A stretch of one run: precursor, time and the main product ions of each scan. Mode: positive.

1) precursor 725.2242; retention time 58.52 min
| m/z | rel. int. |
|---|---|
| 361.2810 | 9 |
| 362.3657 | 6 |
| 364.2779 | 29 |
| 365.2562 | 16 |
| 386.3298 | 3 |
| 459.4265 | 2 |
| 579.6722 | 9 |
| 583.6090 | 3 |
| 600.6924 | 19 |
| 601.6166 | 100 |
| 602.5695 | 3 |
| 624.5755 | 4 |
| 627.6948 | 14 |
| 666.6160 | 13 |
| 679.6176 | 3 |
| 680.6060 | 9 |
| 681.5784 | 38 |
| 682.5762 | 19 |
| 706.6084 | 6 |
| 707.7124 | 9 |

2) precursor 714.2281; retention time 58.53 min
| m/z | rel. int. |
|---|---|
| 266.2403 | 79 |
| 267.3021 | 27 |
| 283.3315 | 43 |
| 285.1746 | 19 |
| 309.3549 | 31 |
| 311.1772 | 25 |
| 428.9920 | 16 |
| 430.1720 | 31 |
| 431.2108 | 84 |
| 432.1547 | 17 |
| 447.3025 | 20 |
| 595.2706 | 20 |
| 615.6817 | 17 |
| 625.7361 | 31 |
| 652.7035 | 19 |
| 653.5103 | 26 |
| 654.7373 | 26 |
| 669.3827 | 20 |
| 679.6862 | 22 |
| 695.7118 | 66 |
| 696.6964 | 100 |
| 697.6810 | 48 |

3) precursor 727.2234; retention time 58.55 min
| m/z | rel. int. |
|---|---|
| 363.2699 | 11 |
| 364.3223 | 38 |
| 365.3273 | 33 |
| 366.3044 | 10 |
| 414.3498 | 9 |
| 415.4238 | 8 |
| 580.5848 | 23 |
| 586.6134 | 9 |
| 601.7778 | 16 |
| 602.6056 | 100 |
| 603.7233 | 43 |
| 607.9053 | 10 |
| 628.8626 | 8 |
| 629.6198 | 35 |
| 667.5566 | 16 |
| 668.6462 | 16 |
| 682.6191 | 9 |
| 683.6787 | 95 |
| 684.6559 | 50 |
| 708.7747 | 28 |
| 709.6802 | 30 |
| 710.5713 | 16 |

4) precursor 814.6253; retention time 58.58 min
| m/z | rel. int. |
|---|---|
| 184.0259 | 100 |
| 185.0067 | 13 |
| 186.0591 | 5 |
| 629.6329 | 20 |
| 753.6421 | 2 |
| 754.5924 | 10 |
| 755.6232 | 5 |
| 771.5953 | 3 |
| 795.7494 | 8 |
| 796.7109 | 6 |

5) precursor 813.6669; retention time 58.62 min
| m/z | rel. int. |
|---|---|
| 184.0416 | 100 |
| 185.0383 | 17 |
| 186.0827 | 4 |
| 628.6749 | 6 |
| 629.6169 | 5 |
| 752.6593 | 5 |
| 753.6461 | 37 |
| 754.6697 | 15 |
| 794.6885 | 8 |
| 795.7566 | 16 |

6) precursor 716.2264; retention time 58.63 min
| m/z | rel. int. |
|---|---|
| 184.0129 | 22 |
| 309.3221 | 7 |
| 339.3872 | 28 |
| 350.3862 | 4 |
| 364.2830 | 39 |
| 378.2454 | 100 |
| 403.2254 | 8 |
| 404.4217 | 4 |
| 431.1611 | 5 |
| 460.4135 | 5 |
| 575.6317 | 40 |
| 609.3691 | 9 |
| 611.5134 | 4 |
| 617.4373 | 5 |
| 627.4803 | 6 |
| 653.8356 | 6 |
| 657.4705 | 5 |
| 681.2594 | 4 |
| 697.7225 | 24 |
| 698.6450 | 33 |
| 699.6132 | 14 |
| 712.3712 | 5 |

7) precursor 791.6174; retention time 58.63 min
| m/z | rel. int. |
|---|---|
| 124.9991 | 4 |
| 184.0721 | 100 |
| 185.0758 | 30 |
| 186.0765 | 21 |
| 187.0801 | 2 |

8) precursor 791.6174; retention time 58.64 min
| m/z | rel. int. |
|---|---|
| 184.0201 | 100 |
| 185.0007 | 36 |
| 186.0043 | 22 |
| 187.0519 | 3 |
| 649.6097 | 2 |
| 650.6481 | 8 |
| 732.6617 | 2 |
| 747.5266 | 5 |
| 748.5897 | 9 |
| 773.9091 | 2 |

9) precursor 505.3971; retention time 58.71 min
| m/z | rel. int. |
|---|---|
| 249.3116 | 5 |
| 281.1525 | 18 |
| 282.2218 | 11 |
| 283.0526 | 15 |
| 284.1380 | 4 |
| 319.3119 | 4 |
| 343.1288 | 5 |
| 399.8777 | 4 |
| 407.4134 | 4 |
| 417.1476 | 23 |
| 442.3581 | 7 |
| 445.4178 | 19 |
| 446.5076 | 5 |
| 447.4867 | 19 |
| 459.2278 | 8 |
| 460.3711 | 22 |
| 463.5288 | 9 |
| 469.4124 | 5 |
| 470.3427 | 7 |
| 487.5111 | 100 |
| 488.4398 | 26 |
| 497.0193 | 5 |

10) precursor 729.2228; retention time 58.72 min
| m/z | rel. int. |
|---|---|
| 337.3354 | 13 |
| 338.3741 | 7 |
| 339.3521 | 22 |
| 340.3321 | 18 |
| 355.1665 | 4 |
| 364.2679 | 34 |
| 365.3690 | 47 |
| 366.3253 | 12 |
| 390.3052 | 100 |
| 391.3248 | 66 |
| 392.3070 | 52 |
| 393.3585 | 49 |
| 588.7325 | 6 |
| 630.5898 | 5 |
| 631.6646 | 9 |
| 669.5463 | 30 |
| 670.5132 | 13 |
| 671.5736 | 6 |
| 685.6643 | 9 |
| 710.7426 | 18 |
| 711.6569 | 53 |
| 712.7437 | 5 |

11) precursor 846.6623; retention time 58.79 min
| m/z | rel. int. |
|---|---|
| 100.1115 | 2 |
| 120.9656 | 10 |
| 124.9988 | 3 |
| 164.0072 | 12 |
| 184.0722 | 100 |
| 683.5918 | 9 |
| 705.5748 | 17 |

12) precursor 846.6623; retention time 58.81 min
| m/z | rel. int. |
|---|---|
| 184.0163 | 21 |
| 464.2886 | 2 |
| 547.3107 | 3 |
| 564.3726 | 7 |
| 643.9925 | 2 |
| 659.6786 | 4 |
| 661.6855 | 100 |
| 663.6652 | 3 |
| 684.7919 | 5 |
| 703.8821 | 2 |
| 705.6443 | 91 |
| 723.7463 | 14 |
| 768.9471 | 3 |
| 783.8929 | 9 |
| 784.8193 | 3 |
| 786.7111 | 15 |
| 787.6732 | 34 |
| 788.7056 | 5 |
| 801.8713 | 8 |
| 803.6555 | 94 |
| 828.7513 | 21 |
| 829.7723 | 5 |

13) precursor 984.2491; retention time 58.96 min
| m/z | rel. int. |
|---|---|
| 250.8531 | 20 |
| 267.0477 | 33 |
| 281.0875 | 79 |
| 282.1256 | 20 |
| 283.0511 | 24 |
| 299.1411 | 27 |
| 341.0412 | 59 |
| 342.0597 | 31 |
| 355.0541 | 100 |
| 356.2145 | 78 |
| 357.1765 | 55 |
| 371.1615 | 70 |
| 372.1075 | 38 |
| 373.1439 | 49 |
| 429.1709 | 58 |
| 430.1606 | 35 |
| 431.1578 | 46 |
| 445.1440 | 83 |
| 446.4151 | 48 |
| 447.2294 | 83 |
| 521.0573 | 31 |
| 966.0811 | 41 |

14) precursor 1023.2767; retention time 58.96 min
| m/z | rel. int. |
|---|---|
| 396.3836 | 25 |
| 400.4086 | 24 |
| 426.4834 | 25 |
| 435.5277 | 23 |
| 475.3454 | 25 |
| 517.1746 | 32 |
| 592.5071 | 24 |
| 618.3420 | 23 |
| 784.7378 | 30 |
| 838.9937 | 24 |
| 853.8511 | 32 |
| 862.9596 | 32 |
| 875.6572 | 23 |
| 891.6960 | 31 |
| 893.7734 | 39 |
| 937.1292 | 56 |
| 942.7577 | 41 |
| 949.5577 | 42 |
| 963.9669 | 55 |
| 966.5352 | 30 |
| 1005.9969 | 100 |
| 1006.8730 | 80 |

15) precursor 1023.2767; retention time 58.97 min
| m/z | rel. int. |
|---|---|
| 358.1088 | 25 |
| 447.2897 | 30 |
| 475.2006 | 32 |
| 489.4059 | 41 |
| 516.6206 | 29 |
| 560.4562 | 37 |
| 572.7139 | 25 |
| 578.8682 | 36 |
| 617.7316 | 30 |
| 638.6433 | 49 |
| 698.8749 | 37 |
| 726.7950 | 32 |
| 823.8812 | 30 |
| 878.0586 | 43 |
| 883.9463 | 44 |
| 918.5079 | 29 |
| 960.0231 | 69 |
| 963.9727 | 50 |
| 965.0164 | 58 |
| 992.9989 | 26 |
| 1004.8560 | 82 |
| 1006.0531 | 100 |

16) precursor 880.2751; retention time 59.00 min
| m/z | rel. int. |
|---|---|
| 163.0594 | 4 |
| 223.0627 | 3 |
| 237.0777 | 100 |
| 238.0783 | 25 |
| 239.0743 | 22 |
| 311.0959 | 6 |
| 313.0947 | 2 |

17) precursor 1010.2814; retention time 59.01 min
| m/z | rel. int. |
|---|---|
| 267.0477 | 21 |
| 281.0262 | 53 |
| 325.0181 | 17 |
| 341.1102 | 37 |
| 355.0773 | 100 |
| 371.1188 | 86 |
| 403.2909 | 19 |
| 429.1313 | 39 |
| 433.3610 | 32 |
| 434.3101 | 18 |
| 445.2263 | 71 |
| 519.1879 | 38 |
| 725.3926 | 30 |
| 727.6887 | 27 |
| 728.7262 | 50 |
| 757.6718 | 26 |
| 880.8530 | 20 |
| 905.6292 | 23 |
| 921.8650 | 20 |
| 950.2902 | 20 |
| 992.0770 | 64 |
| 992.8594 | 59 |

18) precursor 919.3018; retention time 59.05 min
| m/z | rel. int. |
|---|---|
| 395.1711 | 9 |
| 579.5429 | 20 |
| 626.4765 | 17 |
| 662.6343 | 9 |
| 688.7142 | 14 |
| 709.5442 | 13 |
| 712.2302 | 14 |
| 733.6678 | 12 |
| 757.6301 | 27 |
| 784.4604 | 13 |
| 808.6879 | 28 |
| 832.7307 | 19 |
| 834.7672 | 100 |
| 837.9431 | 15 |
| 839.2191 | 11 |
| 843.7975 | 11 |
| 858.8893 | 33 |
| 859.8101 | 49 |
| 861.8943 | 43 |
| 900.7611 | 39 |
| 901.8036 | 60 |
| 902.4594 | 10 |

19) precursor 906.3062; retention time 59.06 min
| m/z | rel. int. |
|---|---|
| 237.0097 | 18 |
| 281.1139 | 8 |
| 341.0946 | 10 |
| 355.1209 | 14 |
| 429.2266 | 31 |
| 504.3968 | 7 |
| 506.5000 | 17 |
| 607.1050 | 17 |
| 649.5251 | 8 |
| 785.6552 | 7 |
| 786.8374 | 15 |
| 788.7795 | 10 |
| 819.6454 | 12 |
| 821.7566 | 8 |
| 824.6040 | 44 |
| 825.6636 | 7 |
| 828.0020 | 8 |
| 829.3049 | 100 |
| 845.8948 | 17 |
| 846.6740 | 21 |
| 887.8263 | 23 |
| 888.7628 | 32 |

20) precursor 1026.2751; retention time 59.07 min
| m/z | rel. int. |
|---|---|
| 350.2554 | 44 |
| 386.3659 | 38 |
| 450.3539 | 64 |
| 496.2838 | 49 |
| 544.2880 | 64 |
| 561.7288 | 39 |
| 630.3978 | 59 |
| 651.2141 | 39 |
| 715.6028 | 42 |
| 729.9373 | 100 |
| 745.7935 | 67 |
| 771.9426 | 51 |
| 791.7076 | 49 |
| 818.9091 | 44 |
| 842.8833 | 61 |
| 871.0386 | 60 |
| 944.5568 | 83 |
| 966.8972 | 86 |
| 969.2224 | 53 |
| 970.1335 | 50 |
| 981.9862 | 54 |
| 1009.9733 | 79 |

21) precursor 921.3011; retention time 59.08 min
| m/z | rel. int. |
|---|---|
| 305.2629 | 17 |
| 453.4455 | 13 |
| 462.6696 | 14 |
| 599.6853 | 13 |
| 617.4164 | 16 |
| 689.0658 | 11 |
| 703.5437 | 19 |
| 751.9811 | 25 |
| 757.9797 | 13 |
| 762.8557 | 22 |
| 785.6088 | 56 |
| 787.3296 | 18 |
| 794.7498 | 14 |
| 800.7313 | 20 |
| 810.7546 | 100 |
| 811.7314 | 17 |
| 834.8231 | 15 |
| 836.7072 | 87 |
| 861.6270 | 12 |
| 885.6890 | 34 |
| 887.8107 | 24 |
| 903.9330 | 47 |

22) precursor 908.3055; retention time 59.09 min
| m/z | rel. int. |
|---|---|
| 297.1449 | 15 |
| 306.0456 | 15 |
| 355.1963 | 15 |
| 371.0935 | 21 |
| 429.2346 | 36 |
| 430.3235 | 24 |
| 431.2811 | 15 |
| 603.7274 | 16 |
| 607.5908 | 12 |
| 625.4761 | 11 |
| 725.9279 | 11 |
| 792.7913 | 14 |
| 822.9581 | 15 |
| 826.7625 | 40 |
| 831.2040 | 100 |
| 848.7759 | 11 |
| 849.5204 | 20 |
| 859.5972 | 12 |
| 862.5267 | 10 |
| 889.8344 | 23 |
| 890.8323 | 56 |
| 891.8652 | 12 |

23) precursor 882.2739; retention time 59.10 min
| m/z | rel. int. |
|---|---|
| 163.0594 | 6 |
| 165.0566 | 2 |
| 223.0634 | 2 |
| 225.0560 | 2 |
| 237.0776 | 100 |
| 238.0784 | 41 |
| 239.0743 | 61 |
| 240.0746 | 12 |
| 241.0706 | 5 |
| 311.0963 | 5 |
| 312.0952 | 3 |
| 313.0945 | 5 |

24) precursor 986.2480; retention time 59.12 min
| m/z | rel. int. |
|---|---|
| 280.9817 | 48 |
| 282.0469 | 24 |
| 283.0371 | 82 |
| 341.1124 | 46 |
| 344.0709 | 25 |
| 355.1127 | 57 |
| 356.2094 | 63 |
| 357.0738 | 95 |
| 358.0558 | 30 |
| 371.0304 | 80 |
| 372.1015 | 35 |
| 373.0642 | 100 |
| 375.1921 | 25 |
| 431.1456 | 55 |
| 445.0867 | 87 |
| 446.1732 | 66 |
| 447.2039 | 92 |
| 448.2275 | 30 |
| 741.7687 | 28 |
| 824.6251 | 32 |
| 968.0447 | 66 |
| 968.9150 | 53 |

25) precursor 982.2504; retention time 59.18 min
| m/z | rel. int. |
|---|---|
| 223.1442 | 7 |
| 251.0585 | 7 |
| 267.0508 | 32 |
| 281.0701 | 43 |
| 285.1849 | 6 |
| 297.1911 | 7 |
| 325.0410 | 13 |
| 341.0998 | 54 |
| 355.0751 | 87 |
| 371.1162 | 100 |
| 415.2332 | 11 |
| 429.0975 | 62 |
| 433.3060 | 10 |
| 445.1874 | 67 |
| 445.8760 | 6 |
| 503.2413 | 17 |
| 519.1495 | 20 |
| 521.3915 | 5 |
| 593.2177 | 4 |
| 868.1479 | 5 |
| 964.3575 | 10 |
| 965.2775 | 5 |

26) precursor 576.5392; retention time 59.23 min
| m/z | rel. int. |
|---|---|
| 252.2672 | 13 |
| 264.2673 | 100 |
| 282.2778 | 20 |
| 312.3245 | 2 |

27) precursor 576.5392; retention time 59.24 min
| m/z | rel. int. |
|---|---|
| 252.2382 | 2 |
| 264.2017 | 91 |
| 264.8400 | 5 |
| 282.2567 | 9 |
| 312.2869 | 5 |
| 546.5862 | 17 |
| 558.5690 | 100 |
| 559.4583 | 3 |

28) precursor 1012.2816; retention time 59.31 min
| m/z | rel. int. |
|---|---|
| 371.1499 | 25 |
| 372.1047 | 20 |
| 389.4004 | 19 |
| 402.4731 | 20 |
| 403.2716 | 19 |
| 429.2344 | 21 |
| 445.3338 | 24 |
| 503.1188 | 19 |
| 521.2778 | 23 |
| 729.6954 | 52 |
| 730.5786 | 66 |
| 731.6161 | 39 |
| 808.7043 | 23 |
| 824.7837 | 17 |
| 833.8933 | 22 |
| 850.6716 | 17 |
| 936.9174 | 20 |
| 952.1123 | 37 |
| 968.5962 | 23 |
| 975.8937 | 24 |
| 994.0031 | 100 |
| 994.8270 | 46 |

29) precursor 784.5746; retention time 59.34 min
| m/z | rel. int. |
|---|---|
| 184.0328 | 2 |
| 601.6116 | 14 |
| 642.7133 | 3 |
| 643.6631 | 10 |
| 724.8506 | 13 |
| 725.6036 | 100 |

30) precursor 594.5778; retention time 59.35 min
| m/z | rel. int. |
|---|---|
| 464.4445 | 3 |
| 487.1349 | 3 |
| 520.5519 | 2 |
| 531.4984 | 8 |
| 534.5157 | 2 |
| 536.4297 | 3 |
| 549.5038 | 22 |
| 558.6118 | 3 |
| 559.5453 | 3 |
| 562.5261 | 2 |
| 576.5759 | 100 |
| 577.5912 | 23 |
| 585.4507 | 4 |
| 594.5692 | 22 |

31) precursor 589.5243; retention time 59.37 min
| m/z | rel. int. |
|---|---|
| 135.0914 | 4 |
| 179.1578 | 3 |
| 261.3036 | 5 |
| 265.3005 | 5 |
| 279.2429 | 31 |
| 283.2901 | 3 |
| 289.3126 | 8 |
| 293.3564 | 4 |
| 305.3094 | 3 |
| 307.3031 | 55 |
| 325.2849 | 4 |
| 333.3335 | 8 |
| 399.3549 | 3 |
| 491.4965 | 4 |
| 501.4735 | 4 |
| 529.5526 | 8 |
| 531.3445 | 9 |
| 532.9778 | 3 |
| 544.5485 | 5 |
| 553.6790 | 8 |
| 571.5393 | 100 |
| 572.5717 | 13 |

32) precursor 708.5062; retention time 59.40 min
| m/z | rel. int. |
|---|---|
| 184.0721 | 16 |
| 185.0756 | 4 |
| 186.0765 | 2 |
| 439.2004 | 4 |
| 495.2628 | 71 |
| 551.3247 | 100 |
| 607.3873 | 54 |
| 663.4482 | 12 |

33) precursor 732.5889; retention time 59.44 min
| m/z | rel. int. |
|---|---|
| 183.9805 | 35 |
| 339.2787 | 2 |
| 340.2516 | 5 |
| 341.3113 | 2 |
| 364.2590 | 8 |
| 365.2725 | 12 |
| 366.2444 | 6 |
| 368.3289 | 4 |
| 369.3292 | 2 |
| 392.2719 | 12 |
| 393.2944 | 17 |
| 394.2726 | 11 |
| 591.6290 | 100 |
| 592.5171 | 2 |
| 714.6434 | 10 |

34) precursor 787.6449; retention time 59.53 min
| m/z | rel. int. |
|---|---|
| 184.0025 | 100 |
| 185.0082 | 11 |
| 646.7476 | 3 |
| 675.4299 | 2 |
| 727.6726 | 3 |
| 728.6200 | 10 |
| 729.6136 | 4 |
| 731.3333 | 14 |
| 732.5035 | 4 |
| 769.7473 | 5 |

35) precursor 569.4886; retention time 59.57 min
| m/z | rel. int. |
|---|---|
| 211.1848 | 5 |
| 215.2432 | 24 |
| 243.1663 | 4 |
| 267.1907 | 41 |
| 285.1997 | 49 |
| 286.1350 | 4 |
| 303.1681 | 13 |
| 341.1822 | 4 |
| 381.3473 | 4 |
| 395.2885 | 4 |
| 413.0104 | 4 |
| 439.2963 | 5 |
| 473.5613 | 4 |
| 495.4195 | 5 |
| 506.6612 | 6 |
| 509.3781 | 7 |
| 513.5059 | 28 |
| 524.5445 | 13 |
| 527.5145 | 4 |
| 534.3892 | 4 |
| 551.4830 | 100 |
| 552.5968 | 12 |

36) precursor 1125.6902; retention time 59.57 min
| m/z | rel. int. |
|---|---|
| 140.8313 | 4 |
| 158.0089 | 4 |
| 170.1871 | 4 |
| 182.9782 | 4 |
| 279.7150 | 5 |
| 281.3295 | 5 |
| 369.8526 | 4 |
| 432.9103 | 5 |
| 552.7303 | 4 |
| 572.9780 | 4 |
| 639.5466 | 5 |
| 653.7061 | 5 |
| 660.8819 | 5 |
| 731.2634 | 17 |
| 787.3267 | 54 |
| 843.3893 | 100 |
| 899.4510 | 71 |
| 955.5187 | 22 |
| 1014.0637 | 4 |
| 1125.7062 | 7 |

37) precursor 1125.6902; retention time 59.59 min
| m/z | rel. int. |
|---|---|
| 467.3136 | 3 |
| 639.7135 | 3 |
| 728.7059 | 3 |
| 784.7224 | 3 |
| 806.7158 | 2 |
| 843.4031 | 7 |
| 885.2717 | 5 |
| 899.5792 | 27 |
| 955.5541 | 81 |
| 956.1965 | 6 |
| 963.9131 | 6 |
| 982.7429 | 3 |
| 1011.6542 | 100 |
| 1037.5109 | 3 |
| 1065.6722 | 5 |
| 1066.4718 | 5 |
| 1067.7357 | 27 |
| 1081.4301 | 2 |
| 1083.1825 | 2 |
| 1090.0045 | 4 |
| 1107.2216 | 3 |
| 1108.1514 | 9 |

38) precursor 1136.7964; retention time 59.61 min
| m/z | rel. int. |
|---|---|
| 409.1507 | 7 |
| 523.2988 | 4 |
| 530.5195 | 8 |
| 603.8174 | 9 |
| 632.7518 | 61 |
| 650.8005 | 15 |
| 730.3740 | 5 |
| 794.7607 | 9 |
| 810.7701 | 7 |
| 824.6968 | 6 |
| 846.6809 | 6 |
| 929.5188 | 6 |
| 948.8392 | 5 |
| 956.7736 | 13 |
| 974.9098 | 9 |
| 1056.2329 | 5 |
| 1062.0010 | 5 |
| 1077.8002 | 6 |
| 1092.2682 | 7 |
| 1107.4944 | 6 |
| 1118.8571 | 100 |
| 1119.7646 | 8 |

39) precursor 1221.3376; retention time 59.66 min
| m/z | rel. int. |
|---|---|
| 357.3317 | 11 |
| 429.0953 | 4 |
| 629.4133 | 6 |
| 644.7433 | 3 |
| 651.3321 | 6 |
| 1186.1311 | 26 |
| 1187.4379 | 100 |

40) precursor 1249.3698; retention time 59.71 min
| m/z | rel. int. |
|---|---|
| 266.9937 | 7 |
| 281.0210 | 25 |
| 325.9771 | 12 |
| 340.9675 | 5 |
| 355.1089 | 26 |
| 356.0404 | 9 |
| 372.1865 | 7 |
| 373.1740 | 17 |
| 394.3416 | 7 |
| 429.1737 | 20 |
| 430.1950 | 13 |
| 431.4234 | 8 |
| 446.2247 | 11 |
| 503.2550 | 16 |
| 505.2210 | 20 |
| 579.2069 | 14 |
| 643.2971 | 9 |
| 749.4956 | 9 |
| 812.7289 | 5 |
| 884.7959 | 12 |
| 1057.9092 | 9 |
| 1187.3910 | 100 |

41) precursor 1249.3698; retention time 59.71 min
| m/z | rel. int. |
|---|---|
| 268.0068 | 9 |
| 281.1435 | 68 |
| 282.0505 | 10 |
| 341.1326 | 79 |
| 341.7684 | 12 |
| 355.0850 | 86 |
| 355.8770 | 22 |
| 371.3447 | 41 |
| 415.1241 | 12 |
| 429.1714 | 100 |
| 430.0798 | 25 |
| 446.5427 | 14 |
| 503.1786 | 56 |
| 504.0866 | 49 |
| 576.2560 | 25 |
| 594.0502 | 10 |
| 798.6395 | 13 |
| 814.5166 | 8 |
| 942.1158 | 18 |
| 1057.9001 | 19 |
| 1185.3325 | 12 |
| 1186.5170 | 88 |

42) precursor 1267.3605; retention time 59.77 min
| m/z | rel. int. |
|---|---|
| 341.0484 | 27 |
| 401.9736 | 7 |
| 603.7808 | 60 |
| 791.5463 | 45 |
| 805.7230 | 35 |
| 828.7502 | 26 |
| 1037.7974 | 19 |
| 1104.9324 | 36 |
| 1165.6384 | 38 |
| 1181.0394 | 27 |
| 1185.0883 | 18 |
| 1189.6423 | 42 |
| 1207.1250 | 67 |
| 1223.0928 | 38 |
| 1235.0148 | 52 |
| 1252.3558 | 63 |
| 1264.6252 | 15 |
| 1267.3726 | 100 |

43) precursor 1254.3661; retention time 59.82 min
| m/z | rel. int. |
|---|---|
| 266.9606 | 25 |
| 268.8926 | 27 |
| 283.0157 | 47 |
| 340.9965 | 66 |
| 342.1008 | 36 |
| 356.0977 | 77 |
| 357.1154 | 100 |
| 373.1741 | 39 |
| 429.2605 | 32 |
| 430.1751 | 59 |
| 431.1080 | 80 |
| 433.1259 | 38 |
| 447.0844 | 30 |
| 505.2057 | 55 |
| 506.1946 | 39 |
| 506.9680 | 29 |
| 581.4578 | 25 |
| 653.4073 | 33 |
| 810.7426 | 32 |
| 1190.7087 | 47 |
| 1191.4357 | 95 |
| 1237.1714 | 36 |

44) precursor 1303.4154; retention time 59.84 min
| m/z | rel. int. |
|---|---|
| 395.2416 | 4 |
| 497.5524 | 25 |
| 518.8940 | 14 |
| 524.3868 | 3 |
| 749.9769 | 6 |
| 837.7206 | 24 |
| 995.8622 | 49 |
| 996.8213 | 100 |
| 997.9152 | 53 |
| 1012.9061 | 5 |
| 1019.0651 | 14 |
| 1033.0328 | 18 |
| 1060.8315 | 21 |
| 1096.2385 | 15 |
| 1143.6606 | 8 |
| 1184.2599 | 13 |
| 1189.2538 | 11 |
| 1245.8301 | 8 |
| 1257.9293 | 13 |
| 1261.3425 | 16 |
| 1286.1624 | 19 |

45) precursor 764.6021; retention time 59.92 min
| m/z | rel. int. |
|---|---|
| 124.9992 | 6 |
| 184.0722 | 100 |
| 185.0759 | 24 |
| 186.0765 | 10 |

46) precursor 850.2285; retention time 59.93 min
| m/z | rel. int. |
|---|---|
| 184.0722 | 6 |
| 223.0623 | 3 |
| 237.0778 | 100 |
| 238.0783 | 26 |
| 239.0744 | 25 |
| 311.0962 | 5 |
| 313.0933 | 2 |
| 355.0684 | 3 |
| 357.0655 | 2 |

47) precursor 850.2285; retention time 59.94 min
| m/z | rel. int. |
|---|---|
| 207.0372 | 8 |
| 237.0735 | 100 |
| 238.0633 | 32 |
| 239.0681 | 29 |
| 311.0696 | 12 |
| 312.1076 | 8 |
| 313.1166 | 7 |
| 355.1502 | 7 |
| 356.1566 | 5 |
| 357.1804 | 7 |
| 371.1908 | 8 |
| 373.1761 | 7 |
| 429.1024 | 7 |
| 431.1134 | 8 |
| 445.2106 | 7 |
| 446.1566 | 5 |
| 447.1654 | 9 |
| 461.1813 | 6 |
| 708.6968 | 12 |
| 709.7649 | 8 |
| 790.6613 | 8 |
| 791.6283 | 5 |

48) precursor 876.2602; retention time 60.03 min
| m/z | rel. int. |
|---|---|
| 184.0277 | 12 |
| 429.2584 | 5 |
| 690.7578 | 11 |
| 691.6670 | 8 |
| 733.7194 | 8 |
| 734.6935 | 100 |
| 735.7209 | 48 |
| 756.7941 | 17 |
| 757.7708 | 6 |
| 789.5298 | 15 |
| 790.7496 | 11 |
| 791.6765 | 8 |
| 794.5847 | 5 |
| 799.0883 | 12 |
| 815.7941 | 17 |
| 816.6146 | 28 |
| 817.6222 | 22 |
| 818.7013 | 15 |
| 831.6783 | 6 |
| 840.6902 | 5 |
| 857.7057 | 22 |
| 858.7925 | 23 |

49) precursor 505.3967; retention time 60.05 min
| m/z | rel. int. |
|---|---|
| 221.1483 | 7 |
| 222.1441 | 7 |
| 223.1546 | 13 |
| 235.2204 | 9 |
| 281.0430 | 62 |
| 282.0890 | 35 |
| 283.0490 | 100 |
| 341.2630 | 8 |
| 343.0308 | 16 |
| 389.4210 | 7 |
| 417.0176 | 41 |
| 442.0983 | 14 |
| 445.3495 | 20 |
| 447.3872 | 21 |
| 459.5615 | 16 |
| 460.3588 | 47 |
| 469.4819 | 14 |
| 486.5768 | 10 |
| 487.4876 | 98 |
| 488.3128 | 39 |
| 489.2523 | 13 |
| 496.9522 | 10 |

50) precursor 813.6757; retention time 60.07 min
| m/z | rel. int. |
|---|---|
| 184.0214 | 100 |
| 185.0503 | 7 |
| 207.9879 | 4 |
| 606.6572 | 2 |
| 627.6056 | 6 |
| 628.6074 | 54 |
| 629.5892 | 4 |
| 651.7253 | 6 |
| 715.6382 | 2 |
| 726.6246 | 3 |
| 752.5713 | 4 |
| 753.6116 | 29 |
| 754.5896 | 12 |
| 794.8687 | 4 |
| 795.8400 | 14 |

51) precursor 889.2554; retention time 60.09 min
| m/z | rel. int. |
|---|---|
| 104.1063 | 3 |
| 124.9989 | 3 |
| 146.9811 | 11 |
| 184.0721 | 100 |
| 185.0761 | 8 |
| 207.9963 | 11 |
| 283.0185 | 5 |
| 296.8564 | 3 |
| 463.2169 | 3 |
| 489.2592 | 3 |
| 504.3404 | 4 |
| 532.3917 | 3 |
| 553.6661 | 3 |
| 621.4844 | 3 |
| 622.9336 | 3 |
| 678.0348 | 3 |
| 690.6165 | 3 |
| 704.5712 | 3 |
| 705.5734 | 9 |
| 744.3220 | 3 |
| 801.5287 | 14 |
| 802.5328 | 11 |

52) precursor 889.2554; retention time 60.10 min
| m/z | rel. int. |
|---|---|
| 184.1270 | 12 |
| 506.2928 | 12 |
| 604.5039 | 9 |
| 605.4413 | 9 |
| 681.7307 | 10 |
| 703.6108 | 21 |
| 704.7351 | 25 |
| 705.6571 | 16 |
| 801.6984 | 45 |
| 802.6672 | 22 |
| 804.7231 | 27 |
| 807.6705 | 18 |
| 825.7653 | 10 |
| 828.7443 | 34 |
| 829.7013 | 100 |
| 830.7639 | 38 |
| 831.6877 | 11 |
| 844.0021 | 12 |
| 844.9584 | 9 |
| 853.3408 | 10 |
| 870.7505 | 52 |
| 871.8368 | 67 |

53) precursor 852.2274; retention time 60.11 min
| m/z | rel. int. |
|---|---|
| 184.0721 | 54 |
| 223.0629 | 3 |
| 225.0578 | 2 |
| 237.0779 | 100 |
| 238.0784 | 43 |
| 239.0744 | 54 |
| 240.0748 | 11 |
| 241.0702 | 3 |
| 311.0952 | 4 |
| 312.0957 | 3 |
| 313.0935 | 4 |
| 355.0692 | 3 |
| 357.0653 | 3 |
| 497.1189 | 2 |
| 668.5908 | 9 |
| 669.6010 | 3 |
| 822.9373 | 3 |

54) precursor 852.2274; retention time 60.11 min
| m/z | rel. int. |
|---|---|
| 183.9892 | 19 |
| 207.0406 | 13 |
| 209.0252 | 9 |
| 236.9781 | 100 |
| 237.9972 | 63 |
| 239.0294 | 80 |
| 240.0846 | 21 |
| 311.0854 | 14 |
| 312.0710 | 12 |
| 313.0175 | 20 |
| 357.0332 | 9 |
| 373.1310 | 11 |
| 449.1400 | 10 |
| 667.6298 | 14 |
| 669.6249 | 9 |
| 710.6768 | 71 |
| 711.6598 | 25 |
| 765.4775 | 15 |
| 792.6293 | 89 |
| 793.5790 | 93 |
| 833.6223 | 13 |
| 834.7009 | 15 |

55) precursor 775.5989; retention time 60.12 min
| m/z | rel. int. |
|---|---|
| 120.9656 | 9 |
| 124.9992 | 4 |
| 146.9810 | 5 |
| 164.0072 | 7 |
| 167.9787 | 12 |
| 184.0722 | 100 |
| 185.0758 | 15 |
| 185.9892 | 5 |
| 186.0769 | 4 |
| 634.5203 | 5 |
| 650.5798 | 2 |
| 651.5850 | 16 |
| 731.4935 | 4 |
| 732.4946 | 8 |

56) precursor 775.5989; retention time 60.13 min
| m/z | rel. int. |
|---|---|
| 183.9918 | 13 |
| 184.9422 | 3 |
| 633.8062 | 9 |
| 634.6477 | 100 |
| 650.6726 | 7 |
| 651.6328 | 12 |
| 731.5139 | 6 |
| 732.5576 | 12 |
| 757.6788 | 3 |
| 775.5912 | 15 |

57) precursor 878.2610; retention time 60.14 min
| m/z | rel. int. |
|---|---|
| 144.8741 | 6 |
| 184.0721 | 100 |
| 186.0690 | 6 |
| 198.0371 | 6 |
| 204.1255 | 7 |
| 205.0844 | 6 |
| 230.7887 | 6 |
| 237.0781 | 64 |
| 269.9304 | 5 |
| 297.7935 | 6 |
| 433.7634 | 6 |
| 459.8420 | 7 |
| 791.4475 | 38 |
| 813.3997 | 7 |

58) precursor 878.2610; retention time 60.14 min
| m/z | rel. int. |
|---|---|
| 183.9899 | 14 |
| 237.0404 | 19 |
| 506.3858 | 11 |
| 693.7290 | 18 |
| 736.7146 | 39 |
| 737.7548 | 17 |
| 790.7063 | 14 |
| 791.5658 | 75 |
| 795.7584 | 10 |
| 796.7660 | 25 |
| 801.3761 | 11 |
| 810.7336 | 11 |
| 814.8949 | 12 |
| 815.7906 | 8 |
| 817.8685 | 8 |
| 818.6537 | 46 |
| 819.7183 | 32 |
| 828.7714 | 16 |
| 829.3906 | 100 |
| 859.8151 | 21 |
| 860.7355 | 29 |
| 861.7988 | 11 |

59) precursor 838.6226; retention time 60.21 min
| m/z | rel. int. |
|---|---|
| 184.0264 | 41 |
| 651.6591 | 3 |
| 652.7119 | 6 |
| 653.6263 | 100 |
| 654.6265 | 13 |
| 655.6447 | 3 |
| 697.7572 | 2 |
| 756.6473 | 6 |
| 761.6161 | 5 |
| 777.6785 | 8 |
| 778.6510 | 95 |
| 779.6522 | 37 |
| 780.6556 | 4 |
| 791.6362 | 9 |

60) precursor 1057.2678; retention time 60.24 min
| m/z | rel. int. |
|---|---|
| 266.9955 | 21 |
| 268.9681 | 17 |
| 281.0414 | 39 |
| 282.0249 | 20 |
| 341.0907 | 28 |
| 342.0362 | 42 |
| 355.0280 | 100 |
| 356.1660 | 46 |
| 357.1127 | 37 |
| 371.0330 | 71 |
| 372.1708 | 52 |
| 373.0867 | 25 |
| 429.1871 | 42 |
| 430.2111 | 33 |
| 431.1887 | 48 |
| 445.1868 | 84 |
| 446.3922 | 39 |
| 447.2844 | 65 |
| 521.2249 | 21 |
| 999.8982 | 18 |
| 1039.9745 | 54 |
| 1041.1005 | 28 |

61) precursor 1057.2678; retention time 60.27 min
| m/z | rel. int. |
|---|---|
| 266.9219 | 33 |
| 268.0364 | 15 |
| 281.0585 | 27 |
| 282.0526 | 11 |
| 325.0028 | 16 |
| 340.9529 | 28 |
| 341.9834 | 37 |
| 355.0837 | 100 |
| 356.1898 | 57 |
| 371.1296 | 65 |
| 372.1448 | 50 |
| 429.1236 | 59 |
| 430.1142 | 29 |
| 445.0834 | 49 |
| 446.1653 | 37 |
| 503.1239 | 25 |
| 519.2137 | 14 |
| 784.7275 | 13 |
| 998.2760 | 12 |
| 999.0741 | 13 |
| 1038.9291 | 44 |
| 1039.8590 | 22 |

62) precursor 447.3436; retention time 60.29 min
| m/z | rel. int. |
|---|---|
| 85.0763 | 18 |
| 99.1020 | 15 |
| 141.0969 | 67 |
| 148.9697 | 5 |
| 289.1062 | 100 |
| 307.1868 | 34 |
| 431.1251 | 8 |

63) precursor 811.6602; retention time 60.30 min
| m/z | rel. int. |
|---|---|
| 184.0117 | 43 |
| 627.6106 | 15 |
| 628.6138 | 12 |
| 751.6024 | 100 |
| 752.5956 | 71 |
| 793.7744 | 10 |

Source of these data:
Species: Mus musculus
MS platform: LTQ Orbitrap Velos Pro
Sample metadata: time: 1 days; material: lung; method: lipidomics LC-MS/MS positive mode, LTQ Orbitrap Velos Pro
Title: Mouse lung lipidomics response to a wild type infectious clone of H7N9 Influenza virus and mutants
